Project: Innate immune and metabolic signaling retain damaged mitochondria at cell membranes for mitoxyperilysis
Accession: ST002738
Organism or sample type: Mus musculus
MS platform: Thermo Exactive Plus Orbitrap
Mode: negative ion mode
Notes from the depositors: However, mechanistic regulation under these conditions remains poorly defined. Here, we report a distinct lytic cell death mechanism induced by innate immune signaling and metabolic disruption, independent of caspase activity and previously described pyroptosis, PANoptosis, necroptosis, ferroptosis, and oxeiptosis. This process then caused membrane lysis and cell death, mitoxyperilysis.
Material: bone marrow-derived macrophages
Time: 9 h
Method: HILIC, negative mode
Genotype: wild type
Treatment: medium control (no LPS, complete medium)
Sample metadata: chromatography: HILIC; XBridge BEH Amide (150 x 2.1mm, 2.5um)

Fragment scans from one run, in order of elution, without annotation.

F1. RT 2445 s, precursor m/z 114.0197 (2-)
134.3645   7, 119.7970   7, 117.5075   7, 114.0197   35, 108.0146   8, 96.9286   7, 96.0091   100, 90.9386   6, 90.1728   6, 88.8249   6, 84.0945   7, 80.0183   7, 72.9927   18, 72.0088   14, 71.2544   6, 67.5492   6, 63.0887   6, 61.1288   8, 58.4668   6, 58.2452   6, 56.2037   6, 54.8272   5, 52.0186   11

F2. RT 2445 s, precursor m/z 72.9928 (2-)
85.0803   1, 81.4837   1, 75.9879   1, 72.9928   100, 69.5528   1, 69.4289   1, 65.9493   1, 63.8565   1, 57.3078   1, 53.2451   1, 52.5274   1

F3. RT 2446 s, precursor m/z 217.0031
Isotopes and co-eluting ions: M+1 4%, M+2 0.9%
217.0033   8, 174.9926   36, 59.0133   100

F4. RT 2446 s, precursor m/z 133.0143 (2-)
133.0144   39, 115.0038   100, 89.0244   8, 72.9927   9, 71.0135   38

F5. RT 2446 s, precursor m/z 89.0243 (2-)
91.8693   3, 89.0243   100, 83.9160   3, 83.5515   3, 75.0372   3, 73.4632   3, 71.0135   5, 70.1431   3, 68.8549   4, 68.7940   3, 66.5320   3, 60.9926   33, 59.0133   68, 58.5346   3, 52.9391   3

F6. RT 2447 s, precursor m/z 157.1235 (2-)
164.4361   2, 157.1235   100, 144.8021   2, 142.1830   2, 139.0765   9, 135.9561   2, 115.4155   2, 113.0972   7, 113.0608   4, 112.9227   3, 109.1168   2, 105.2750   1, 97.0659   11, 95.0501   2, 88.6118   2, 83.0135   2, 75.0083   3, 74.7808   2, 69.0341   2, 59.0132   4

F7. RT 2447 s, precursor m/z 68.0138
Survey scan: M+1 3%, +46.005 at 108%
68.0138   100, 65.9981   2, 50.0030   58

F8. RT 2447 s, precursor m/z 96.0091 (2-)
111.9653   5, 107.6778   5, 96.0092   100, 82.9940   5, 77.9693   28, 70.9788   5, 70.1025   5, 68.0137   6, 66.9128   4, 66.1899   4, 53.6881   4, 52.0185   10

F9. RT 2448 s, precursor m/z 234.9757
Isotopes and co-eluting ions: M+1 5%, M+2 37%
175.9626   6, 131.9728   10, 59.0133   100

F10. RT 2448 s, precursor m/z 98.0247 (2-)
98.0248   100, 84.5830   1, 80.1721   1, 72.5742   1, 71.0135   2, 67.3899   1, 61.7271   1, 57.0104   1, 56.7472   1, 55.6233   1

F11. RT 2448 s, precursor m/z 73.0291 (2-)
86.8536   1, 86.7409   1, 73.0291   100, 70.1298   1, 63.0169   1, 54.8745   1, 51.7223   1

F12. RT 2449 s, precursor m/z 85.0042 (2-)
100.0015   2, 97.2345   1, 91.6336   3, 89.9511   2, 85.0042   100, 75.3542   2, 69.6780   1, 67.2017   1, 60.6003   1, 57.9929   11, 56.3500   1, 55.0435   1, 53.2969   1

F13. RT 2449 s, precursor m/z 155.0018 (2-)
172.9581   73, 165.1636   19, 146.8609   20, 139.7150   18, 130.9822   19, 113.0608   26, 111.0817   33, 111.0453   19, 100.7430   20, 95.4617   15, 72.2806   16, 69.8896   16, 66.1532   14, 65.5840   17, 59.4431   15, 59.0132   100, 55.0245   16, 53.5659   16

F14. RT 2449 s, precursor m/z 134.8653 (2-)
134.8655   100, 107.0504   1, 98.4431   1, 93.0344   1, 91.6329   1, 91.0552   1, 76.9697   1

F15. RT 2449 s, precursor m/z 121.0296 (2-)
133.4864   1, 121.0296   100, 107.8283   1, 99.7277   1, 93.0345   2, 91.2758   1, 82.4230   1, 72.4749   1, 71.4404   1, 67.7246   1, 63.7735   1, 63.2507   1, 60.2659   1, 58.2803   1, 52.7650   1

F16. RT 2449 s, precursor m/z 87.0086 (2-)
97.8999   10, 87.0086   100, 84.1868   8, 69.3100   8, 64.2854   8, 59.2059   9, 57.0588   9, 55.8976   9

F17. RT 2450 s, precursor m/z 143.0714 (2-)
152.0429   4, 143.0715   100, 125.6353   4, 125.0610   28, 121.1010   4, 100.8202   4, 99.0816   22, 99.0453   5, 97.0659   6, 83.0500   15, 73.0291   9, 71.0498   8, 68.6266   4, 59.0133   27, 57.0339   10, 56.7955   3, 51.7775   3

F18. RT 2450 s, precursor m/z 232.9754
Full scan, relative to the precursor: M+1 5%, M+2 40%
188.9858   5, 59.0133   100

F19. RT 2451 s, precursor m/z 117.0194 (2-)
117.0194   26, 99.0088   10, 73.0292   100, 59.0133   2

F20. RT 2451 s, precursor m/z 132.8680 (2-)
132.8680   100, 115.0037   84, 89.0243   7, 72.9928   8, 71.0135   34

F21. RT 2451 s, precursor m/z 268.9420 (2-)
240.8386   2, 226.9318   79, 208.9212   67, 184.9210   33, 182.9421   11, 166.9106   100, 164.9313   38, 149.9080   2, 91.6338   3, 59.0133   2

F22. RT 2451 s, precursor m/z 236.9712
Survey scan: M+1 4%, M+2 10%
194.9820   6, 177.9576   6, 133.9681   11, 59.0133   100

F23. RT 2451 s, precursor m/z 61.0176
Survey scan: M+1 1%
61.0176   100, 60.9926   5, 60.9881   9

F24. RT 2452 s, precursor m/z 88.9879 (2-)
98.9030   5, 90.6549   6, 88.9880   30, 84.6053   5, 78.1870   4, 69.6447   4, 67.6013   4, 62.9337   4, 60.9926   62, 59.0133   100, 56.4242   4, 54.0272   4, 53.2250   4, 51.3277   4

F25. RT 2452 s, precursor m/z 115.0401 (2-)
121.3670   2, 115.0402   53, 109.4218   2, 102.4108   2, 98.3760   2, 97.0294   11, 91.6328   5, 86.9551   2, 73.0402   3, 73.0291   4, 71.0498   100, 71.0134   13, 59.0133   19, 52.7916   2

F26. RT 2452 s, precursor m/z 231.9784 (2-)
187.9890   9, 59.0133   100

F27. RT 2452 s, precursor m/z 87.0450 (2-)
100.9890   4, 96.6640   4, 92.4363   4, 91.6331   4, 87.0450   100, 84.3740   4, 78.5751   4, 76.7563   4, 74.0482   4, 71.3983   4, 65.0987   4, 59.9914   4, 59.5516   4, 58.4983   3, 58.2226   4, 58.1712   3, 56.0654   5, 54.7886   3, 53.0362   4

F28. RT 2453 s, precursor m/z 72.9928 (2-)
85.9722   1, 72.9928   100, 71.2424   1, 67.3687   1, 64.7650   1, 63.3346   1, 55.0377   1, 54.6522   1, 52.9355   1

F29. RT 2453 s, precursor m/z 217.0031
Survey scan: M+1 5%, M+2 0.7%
217.0032   9, 174.9926   43, 59.0133   100

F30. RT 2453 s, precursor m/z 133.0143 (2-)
133.0143   42, 115.0037   100, 89.0243   8, 76.9697   3, 72.9927   11, 71.0135   41

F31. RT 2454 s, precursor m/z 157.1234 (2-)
157.1235   100, 139.0767   11, 113.0972   9, 113.0607   2, 97.0659   8, 91.9925   2, 75.0083   3, 74.2397   2, 73.9480   2, 73.0292   2, 65.3230   2, 63.2579   2, 59.0132   7, 57.0340   2, 56.1920   1, 56.1714   1, 53.0802   1, 50.8066   1, 50.2380   1

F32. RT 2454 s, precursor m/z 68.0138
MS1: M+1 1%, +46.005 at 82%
68.0137   100, 65.9981   2, 50.0030   55

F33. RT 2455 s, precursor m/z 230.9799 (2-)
186.9904   3, 186.9702   3, 132.8680   4, 72.9927   3, 59.0133   100

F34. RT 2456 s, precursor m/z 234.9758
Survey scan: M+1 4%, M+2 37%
175.9626   6, 131.9728   9, 59.0133   100

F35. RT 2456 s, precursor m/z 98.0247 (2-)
109.9659   1, 103.4805   1, 100.0514   1, 98.0248   100, 95.9649   1, 85.2319   1, 77.0415   1, 68.4076   1, 60.7609   1, 53.8875   1

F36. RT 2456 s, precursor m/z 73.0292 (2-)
80.3530   1, 76.1128   1, 73.0291   100, 70.2179   1, 58.1735   1, 57.6695   1, 53.2186   1, 51.6169   1, 51.4365   1

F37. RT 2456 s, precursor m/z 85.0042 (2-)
101.0337   1, 91.6318   2, 89.7983   2, 85.0042   100, 77.8676   2, 76.0365   1, 61.8579   1, 58.4196   1, 58.2052   2, 57.9929   6

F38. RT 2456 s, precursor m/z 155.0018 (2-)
172.9580   47, 172.5378   24, 143.6093   23, 136.7180   24, 128.4736   25, 111.0816   26, 106.1853   22, 97.0164   24, 89.3075   28, 75.6422   25, 72.9928   28, 70.0633   24, 67.8763   20, 62.0305   19, 59.0132   100, 51.0037   18

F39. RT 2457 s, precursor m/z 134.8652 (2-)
134.8655   100, 91.0552   1, 76.9698   2

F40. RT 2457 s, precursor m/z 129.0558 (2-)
144.5252   5, 139.6167   4, 129.0559   100, 127.3340   4, 111.0452   40, 103.0167   4, 90.0308   4, 85.8844   4, 85.0656   32, 85.0293   7, 83.0501   4, 82.4529   4, 81.0342   5, 73.1324   4, 67.7932   4, 65.3638   4, 59.0133   61, 57.0341   30, 56.9567   4, 54.8017   3
